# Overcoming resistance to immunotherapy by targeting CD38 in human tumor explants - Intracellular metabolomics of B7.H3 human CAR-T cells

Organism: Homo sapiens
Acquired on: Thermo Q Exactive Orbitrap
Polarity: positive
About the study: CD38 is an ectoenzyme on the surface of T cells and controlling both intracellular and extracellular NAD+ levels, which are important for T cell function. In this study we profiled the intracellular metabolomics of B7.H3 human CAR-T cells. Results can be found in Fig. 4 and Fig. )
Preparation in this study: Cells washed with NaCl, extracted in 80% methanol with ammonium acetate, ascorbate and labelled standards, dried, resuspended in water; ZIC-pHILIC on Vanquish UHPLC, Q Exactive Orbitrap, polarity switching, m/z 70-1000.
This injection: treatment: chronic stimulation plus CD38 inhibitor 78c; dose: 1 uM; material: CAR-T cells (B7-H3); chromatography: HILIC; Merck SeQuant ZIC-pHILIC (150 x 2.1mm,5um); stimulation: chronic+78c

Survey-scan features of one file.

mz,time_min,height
954.685,17.90,9.0e5
340.861,17.90,8.9e5
128.936,17.90,8.1e5
842.803,17.90,8.1e5
910.723,17.90,7.5e5
561.829,17.90,7.4e5
678.770,17.90,7.3e5
937.777,17.90,7.0e5
886.766,17.90,6.2e5
572.851,17.90,6.2e5
870.702,17.90,6.0e5
848.720,17.90,5.4e5
907.779,17.90,5.1e5
497.856,17.90,4.7e5
793.767,17.90,4.3e5
812.304,17.90,3.9e5
186.957,17.90,3.6e5
528.857,17.90,3.5e5
770.313,17.90,3.3e5
70.753,17.90,2.4e5
128.960,17.91,2.2e6
128.914,17.91,1.6e6
553.815,17.91,1.4e6
234.930,17.91,1.3e6
448.851,17.91,1.3e6
791.794,17.91,1.1e6
601.848,17.91,9.7e5
655.833,17.91,9.6e5
499.828,17.91,8.7e5
170.950,17.91,7.6e5
102.974,17.91,7.4e5
634.820,17.91,7.0e5
739.815,17.91,6.8e5
717.833,17.91,6.4e5
659.779,17.91,6.2e5
897.757,17.91,5.8e5
801.815,17.91,5.8e5
699.796,17.91,5.6e5
510.852,17.91,5.4e5
209.942,17.91,5.0e5
